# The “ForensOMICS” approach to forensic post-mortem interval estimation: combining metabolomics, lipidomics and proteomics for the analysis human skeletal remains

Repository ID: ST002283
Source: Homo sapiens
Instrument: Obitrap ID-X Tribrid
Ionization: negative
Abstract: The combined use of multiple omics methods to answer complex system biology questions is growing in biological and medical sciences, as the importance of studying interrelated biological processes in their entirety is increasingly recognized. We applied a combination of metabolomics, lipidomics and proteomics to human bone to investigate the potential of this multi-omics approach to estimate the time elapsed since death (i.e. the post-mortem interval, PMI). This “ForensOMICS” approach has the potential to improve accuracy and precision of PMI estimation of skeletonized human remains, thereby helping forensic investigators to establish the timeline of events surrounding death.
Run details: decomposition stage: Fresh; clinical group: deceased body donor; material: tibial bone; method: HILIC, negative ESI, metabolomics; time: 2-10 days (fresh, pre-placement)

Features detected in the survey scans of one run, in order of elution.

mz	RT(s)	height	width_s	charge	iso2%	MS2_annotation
624.554	538	5.3e5	5	1	12	C38H74NO5-
925.658	538	3.8e6	5	1	17
993.645	538	1.1e6	6	1	19
847.643	538	8.5e5	5	1	46
797.647	538	5.1e5	5	1	16
773.485	538	4.3e5	35	-	-
1061.632	538	3.6e5	6	1	22
915.629	538	3.5e5	6	1	50
987.628	538	3.5e5	5	1	18
1055.615	538	1.8e5	6	1	17
857.671	539	2.5e7	5	1	16	C48H94N2O8P-
983.616	539	1.8e5	6	1	58
676.586	539	2.7e5	6	1	-
774.484	540	2.0e5	69	-	-
831.656	542	1.7e7	6	1	14
899.643	542	2.5e6	6	1	15
967.630	542	7.2e5	6	1	16
821.628	542	5.6e5	6	1	41
743.580	542	4.7e5	6	1	16
771.631	542	3.2e5	5	1	18
1035.617	542	2.3e5	6	1	22
769.620	542	2.3e5	5	1	-
889.614	542	2.4e5	6	1	50
883.686	542	2.0e5	5	1	-	SM 44:3;O2, C49H95N2O6P [M+HCOO]-
772.483	543	7.2e5	36	-	-
961.613	543	2.3e5	6	1	21
405.266	547	5.4e5	12	1	-
951.746	547	8.5e5	7	1	20
684.423	547	2.7e5	71	1	-
967.739	549	2.9e5	17	1	37
683.420	549	4.8e5	74	-	-
691.534	550	5.2e5	128	-	-
655.505	550	4.4e5	5	1	29
665.533	550	2.3e5	5	1	10
867.652	550	2.2e5	5	1	20
871.686	550	4.1e5	5	1	17
807.622	550	3.5e5	31	-	-
993.756	550	2.9e5	16	1	29
709.540	550	2.4e5	6	1	10
384.933	550	2.2e5	32	1	-
854.669	551	1.0e6	6	1	16	C49H92NO10-
844.638	551	2.6e5	6	1	41
922.655	551	2.2e5	5	1	14	C50H93NNaO12-
859.686	553	1.6e6	6	1	16
927.674	553	2.8e5	6	1	21	C49H97N2NaO10P-
828.654	554	1.2e6	5	1	17
896.641	554	2.4e5	5	1	19
1004.720	554	1.6e5	5	1	26
818.625	554	2.9e5	5	1	37
833.672	555	1.1e6	5	1	15	SM 40:0;O2, C45H93N2O6P [M+HCOO]-
622.575	555	6.3e5	5	1	10
901.659	555	2.1e5	5	1	19	C47H95N2NaO10P-
977.761	556	1.1e6	14	1	23
628.542	557	1.8e6	5	1	34
638.570	558	5.6e6	5	1	11
706.557	558	3.4e5	5	1	-
752.547	558	3.0e5	5	-	-
753.546	558	2.7e5	14	-	-
690.601	559	1.0e7	6	1	13	C43H80NO5-
680.573	559	3.2e6	6	1	39
707.591	559	8.6e5	6	1	12
758.589	559	6.0e5	6	1	15	C44H81NNaO7-
804.579	559	4.9e5	6	1	19
674.607	559	2.0e5	6	1	-
729.612	559	1.7e5	6	1	15
1180.789	559	3.4e5	5	1	30	C61H114NO20-
845.671	561	3.6e6	5	1	17	C46H93N2O6P [M+HCOO]-
913.659	561	6.8e5	5	1	19	C48H95N2NaO10P-
732.573	561	3.1e5	5	1	23	C42H79NNaO7-
981.646	561	2.3e5	6	1	19
664.586	562	4.7e6	5	1	11	C41H78NO5-
654.557	562	1.7e6	5	1	32
778.562	562	2.4e5	5	1	34
527.444	567	1.6e7	5	1	8	C35H59O3-
514.891	568	1.8e5	32	-	-
520.908	568	1.6e5	31	-	-
481.328	568	2.3e5	28	-	-
452.920	569	2.2e5	32	-	-
1018.736	571	1.3e6	5	1	20	C55H104NO15-
710.627	571	1.0e6	5	1	13	C43H84NO6-
700.598	571	4.3e5	5	1	33
640.586	571	3.9e5	5	1	10
1086.724	571	3.2e5	5	1	21	C56H105NNaO17-
1008.707	571	1.6e5	5	1	38
446.904	572	2.0e5	32	-	-
842.668	572	4.7e5	5	1	17	C48H92NO10-
692.616	573	2.7e5	7	1	-
684.612	573	2.4e5	4	1	-
637.586	573	3.5e5	4	1	10
678.601	574	2.0e6	5	1	12	C42H80NO5-
668.573	574	8.5e5	5	1	34
929.703	574	2.3e5	7	1	-
695.591	574	2.2e5	5	1	10
885.702	576	3.2e5	6	1	17	SM 44:2;O2, C49H97N2O6P [M+HCOO]-
642.557	576	4.6e5	5	1	36
652.586	577	1.7e6	5	1	11
859.687	579	2.0e7	6	1	17
927.674	579	3.3e6	6	1	16	C49H97N2NaO10P-
995.661	579	1.0e6	6	1	17
849.659	579	7.7e5	6	1	43
917.646	579	3.5e5	6	1	48
989.644	579	3.2e5	6	1	18
985.633	579	1.9e5	6	1	-
730.524	579	1.8e5	4	1	18
799.662	580	4.0e5	6	1	13
1063.648	580	3.6e5	6	1	19
872.679	580	2.4e5	5	1	15	C49H94NO11-
955.719	580	2.3e5	18	-	-
1057.632	580	1.6e5	6	1	-
979.776	581	1.9e5	7	1	16
771.635	583	2.3e5	5	1	15
369.239	584	1.7e5	10	-	-
754.653	587	1.7e5	5	1	16	C45H88NO7-
856.684	589	1.5e6	5	1	18	C49H94NO10-
846.655	589	3.4e5	4	1	43
924.672	590	2.7e5	5	1	16	C50H95NNaO12-
676.623	591	2.9e6	5	1	11
731.628	591	3.6e5	6	1	-
786.625	591	1.9e5	5	1	14
682.589	591	7.6e6	5	1	36
760.604	591	2.4e6	5	1	14
709.607	591	1.8e6	5	1	14
806.593	591	8.8e5	5	1	30
861.702	591	6.3e5	5	1	17	C48H98N2O8P-
646.610	591	3.1e5	4	1	11
828.591	591	2.4e5	5	1	11
750.575	591	1.9e5	5	1	31
692.617	592	3.9e7	5	1	12	C43H82NO5-
650.607	594	2.8e6	6	1	11
640.578	594	2.3e5	5	1	31
666.602	595	2.1e7	5	1	12	C41H80NO5-
734.589	595	1.1e6	5	1	12
718.633	595	2.7e5	7	1	16
452.920	595	2.2e5	160	-	-
705.612	595	2.1e5	4	1	-
656.573	595	4.6e6	6	1	34
780.578	595	5.2e5	6	1	25
905.702	596	3.2e5	17	1	-
873.703	596	3.2e5	6	1	18
931.720	601	1.3e6	9	1	24
921.696	601	3.9e5	11	1	46
957.735	602	1.6e6	10	1	28
706.632	602	1.0e6	5	1	13
696.604	602	3.4e5	4	-	-
947.707	602	3.4e5	10	1	64
993.793	602	1.9e5	14	1	26
1019.808	603	2.8e5	13	1	23
694.632	604	1.5e6	5	1	11	C43H84NO5-
684.603	604	3.4e5	5	-	-
685.607	606	1.8e5	7	-	-
668.617	607	9.8e5	4	1	15	C41H82NO5-
658.588	607	3.0e5	4	1	40
712.643	608	4.3e5	5	1	13	C42H85NO4 [M+HCOO]-
664.622	611	5.0e5	4	1	11
710.627	611	4.3e5	4	1	-	C43H84NO6-
755.460	611	1.8e5	48	-	-
680.617	611	8.5e6	5	1	12	C42H82NO5-
670.589	611	2.7e6	5	1	33
697.607	611	6.1e5	5	1	13
748.604	611	4.5e5	5	1	11	C43H83NNaO7-
794.594	611	2.9e5	5	-	-
700.599	611	1.8e5	5	1	-
887.718	612	2.1e5	5	1	26	SM 44:1;O2, C49H99N2O6P [M+HCOO]-
981.735	616	2.1e5	31	1	-
481.328	617	1.8e5	30	-	-
676.622	619	1.8e5	5	1	-
923.708	623	4.9e5	7	1	48
682.633	623	2.2e5	4	1	13
710.620	623	2.2e5	4	-	-
933.736	624	1.9e6	10	1	22
720.648	625	8.3e5	6	1	13	C45H86NO5-
949.723	625	5.3e5	11	1	52
652.622	625	2.1e5	5	1	12
959.751	626	2.9e6	9	1	23
807.622	626	5.3e5	108	-	-
983.750	626	4.3e5	14	1	-
668.610	626	2.0e5	6	1	40
684.604	627	5.0e6	6	1	35
678.638	627	4.3e6	5	1	12
711.623	627	1.0e6	6	1	12
808.611	627	7.4e5	6	1	23
648.625	627	2.3e5	5	1	-
762.620	627	1.7e6	5	1	15	C44H85NNaO7-
694.633	628	3.6e7	5	1	12	C43H84NO5-
733.643	628	2.6e5	6	1	12
830.607	628	1.8e5	6	1	18
788.640	628	1.8e5	6	1	-
752.591	628	1.7e5	6	1	-
805.620	630	1.9e6	115	1	-
763.573	630	1.6e6	95	1	24
835.612	630	8.3e5	142	1	34
677.549	631	2.8e5	5	1	15
907.713	633	2.5e5	10	1	41
943.756	634	2.0e5	10	1	-
985.763	636	2.1e5	32	1	-
696.648	638	1.0e6	5	1	11	C43H86NO5-
686.619	639	2.9e5	5	1	36
708.648	643	1.0e6	6	1	13	C44H86NO5-
698.619	643	4.5e5	6	1	46
755.543	649	1.9e5	43	-	-
961.766	650	4.5e5	11	1	26
951.738	650	1.8e5	12	1	52
753.544	652	3.4e5	45	-	-
831.560	652	2.6e5	75	-	-
754.547	654	1.9e5	48	-	-
680.653	656	3.0e5	5	1	15
722.664	658	7.8e5	5	1	14	C44H87NO3 [M+HCOO]-
712.635	658	3.9e5	5	1	38
954.648	669	1.8e5	77	-	-
481.328	670	2.4e5	52	-	-
514.891	671	1.9e5	135	-	-
795.591	677	5.5e5	48	1	-
846.751	680	2.8e5	6	1	-
873.607	681	3.3e5	51	1	-
797.591	682	2.9e5	49	1	-
868.633	682	2.0e5	33	-	-
446.904	687	2.3e5	160	-	-
384.933	690	2.5e5	161	-	-
848.767	694	3.2e5	5	1	18
367.242	703	5.7e5	81	-	-
869.630	703	1.8e5	21	-	-
369.239	705	2.2e5	80	-	-
867.630	705	3.0e5	21	-	-
867.630	737	2.4e5	15	1	61
481.328	737	1.8e5	16	1	41
405.266	748	5.8e5	11	-	-
452.921	751	2.0e5	21	-	-
446.904	758	2.1e5	21	-	-
868.633	762	2.3e5	11	-	-
481.328	763	2.2e5	15	-	-
369.239	763	2.2e5	17	1	-
909.677	763	1.9e5	14	1	-
867.630	764	3.5e5	15	-	-
367.242	764	6.2e5	17	1	-
869.630	764	2.2e5	15	-	-
877.659	765	1.6e6	167	1	37
514.891	765	1.8e5	20	-	-
869.630	781	1.9e5	14	1	25
867.630	785	2.9e5	14	1	-
909.677	791	2.3e5	19	1	-
921.708	808	4.2e5	81	1	-
919.706	813	1.1e6	81	1	-
911.677	817	1.7e5	26	1	-
909.677	819	2.5e5	25	1	-
977.757	837	1.9e5	61	1	-
988.788	838	1.8e5	63	-	-
987.786	840	2.5e5	64	-	-
